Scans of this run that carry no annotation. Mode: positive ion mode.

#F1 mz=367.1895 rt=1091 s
strong (>30%): 326.159 349.107
medium (5-30%): 293.341 309.058 350.145
weak (<5%): 335.342

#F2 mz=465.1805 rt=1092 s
strong (>30%): 387.208 409.152 433.162
medium (5-30%): 258.989 447.348

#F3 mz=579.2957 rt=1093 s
strong (>30%): 147.117 391.010 441.354 523.104
medium (5-30%): 117.010 147.020 163.015 217.018 279.017 279.114 297.029 309.028 327.039 372.999 377.088 387.193 409.116 433.153 465.179 467.040 519.302 549.155

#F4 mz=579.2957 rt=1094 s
strong (>30%): 390.989 465.172 523.124
medium (5-30%): 409.102 439.270 441.425 464.543 467.038 519.286 521.297 549.145 561.378
weak (<5%): 560.659

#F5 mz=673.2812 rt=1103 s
strong (>30%): 561.156 617.218
medium (5-30%): 198.992 331.086 387.148 505.094 673.286

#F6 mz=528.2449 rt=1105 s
strong (>30%): 195.161 353.200 511.240
medium (5-30%): 283.120 510.340
weak (<5%): 297.063

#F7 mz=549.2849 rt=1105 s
strong (>30%): 184.073 462.266
medium (5-30%): 185.076 207.998 255.101 342.307 406.996 444.253 461.260 500.681 510.852
weak (<5%): 169.920 271.257 273.107 273.123 301.775

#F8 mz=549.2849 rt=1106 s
strong (>30%): 444.317 531.287
medium (5-30%): 183.999 207.936 435.186 443.361 447.236 461.323 462.251 487.250 489.134 491.198 493.162 495.222 507.175 513.141 514.343 530.620 532.246 540.315
weak (<5%): 503.410 519.171

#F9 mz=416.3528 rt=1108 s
strong (>30%): 398.224 399.358 401.224 416.357
medium (5-30%): 165.185 207.140 211.222 228.172 327.220 327.991 328.989 361.105 373.345 374.287 381.439 387.373 388.370 400.057 406.828
weak (<5%): 170.978 297.359 413.298

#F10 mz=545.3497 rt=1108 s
strong (>30%): 486.267 489.216
medium (5-30%): 104.107 105.110 146.982 340.292 357.122 433.153 485.263

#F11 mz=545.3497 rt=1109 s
strong (>30%): 486.321 489.218
medium (5-30%): 485.308 527.308 545.357

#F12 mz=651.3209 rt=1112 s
strong (>30%): 219.174 595.257
medium (5-30%): 163.111 539.194 651.324

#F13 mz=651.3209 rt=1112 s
strong (>30%): 219.116 595.227
weak (<5%): 633.008

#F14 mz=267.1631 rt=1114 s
strong (>30%): 267.163
medium (5-30%): 224.979
weak (<5%): 98.984 109.101 169.086 227.925 237.921

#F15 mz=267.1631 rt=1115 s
strong (>30%): 249.254
medium (5-30%): 111.099 125.135 133.173 140.180 161.142 165.166 169.220 183.184 185.143 191.174 199.174 207.077 208.146 209.180 211.076 221.217 225.080 231.185 235.189 239.261 250.017

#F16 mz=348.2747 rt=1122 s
strong (>30%): 235.953 288.259 289.137 302.909 330.260 331.128
medium (5-30%): 135.820 160.071 179.126 183.184 186.071 186.975 208.872 237.032 249.082 262.100 266.998 278.256 301.253 303.995 306.020 346.035

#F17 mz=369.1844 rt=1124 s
strong (>30%): 313.058 328.116
medium (5-30%): 215.036 327.089 351.158

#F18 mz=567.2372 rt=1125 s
strong (>30%): 509.278
medium (5-30%): 184.073 267.162 277.183 285.173 295.194

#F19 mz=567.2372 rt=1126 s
strong (>30%): 507.531 509.235 531.195 548.481 549.277
medium (5-30%): 184.062 277.124 326.940 421.336 424.369 435.290 451.273 463.323 467.237 478.508 505.476 506.400 511.040 520.850 523.301 544.077 550.253

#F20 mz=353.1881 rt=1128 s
strong (>30%): 83.021 159.037 215.106 297.104 335.275
medium (5-30%): 173.209 175.115 187.217 211.064 241.173 267.043 282.330 283.171 293.200 294.098 309.167 310.290 311.126 313.103 325.128 342.277
weak (<5%): 269.181

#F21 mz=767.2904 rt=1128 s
strong (>30%): 399.077 433.119 767.289
medium (5-30%): 415.109
weak (<5%): 273.180 417.088

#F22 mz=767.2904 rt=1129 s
strong (>30%): 415.077
medium (5-30%): 399.048

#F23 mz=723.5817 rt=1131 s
strong (>30%): 723.579
medium (5-30%): 495.229 625.811 661.174 696.373 705.048 706.510
weak (<5%): 473.020 504.330 505.253 607.541 620.320 622.126 627.085 629.323 638.175 664.473 665.215 679.253 687.243 693.420 705.778

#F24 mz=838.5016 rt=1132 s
strong (>30%): 653.730 779.589 820.507
medium (5-30%): 207.968 518.422 566.017 574.522 588.320 610.277 611.804 628.296 650.393 698.196 740.522 751.630 754.312 780.723 792.733 802.048 806.482 810.994 821.578

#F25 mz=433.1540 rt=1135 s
strong (>30%): 320.953 335.158 377.076
medium (5-30%): 215.101 222.986 244.970 271.202 279.079 322.890

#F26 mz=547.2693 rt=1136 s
strong (>30%): 490.289 491.204 529.411 530.346
medium (5-30%): 305.138 318.220 319.074 387.287 427.249 459.396 483.444 487.273 489.261 493.009 506.141 511.176 528.484 538.736
weak (<5%): 259.121 353.390 488.366

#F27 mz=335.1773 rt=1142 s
strong (>30%): 243.082 264.974 279.087 316.339
medium (5-30%): 152.103 181.069 231.101 254.961 271.187 276.784 293.066

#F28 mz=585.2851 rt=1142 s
strong (>30%): 97.076
medium (5-30%): 140.000 202.036
weak (<5%): 174.040 230.945 375.070 443.845 504.031

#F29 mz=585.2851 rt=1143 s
strong (>30%): 356.203 567.470 568.467
medium (5-30%): 283.293 357.213 427.435 487.359 489.208 508.913 522.039 522.732 524.416 525.294 527.149 529.351 540.367 541.315 542.609 554.264 555.269 566.639 576.857

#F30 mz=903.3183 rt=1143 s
strong (>30%): 495.075 513.086 847.256
medium (5-30%): 399.078 433.120 479.044

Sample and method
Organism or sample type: Homo sapiens
Acquired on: LTQ Orbitrap Velos
Study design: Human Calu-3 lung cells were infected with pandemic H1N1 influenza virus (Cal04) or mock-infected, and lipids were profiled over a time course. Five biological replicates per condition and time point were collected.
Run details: method: lipidomics LC-MS/MS, positive mode, C18 column, LTQ Orbitrap Velos; material: cultured lung cells, lipid extract; extract: MPLEx chloroform/methanol, organic phase (lipids); time: 48 h; treatment: mock infection; strain: Calu-3
Dataset: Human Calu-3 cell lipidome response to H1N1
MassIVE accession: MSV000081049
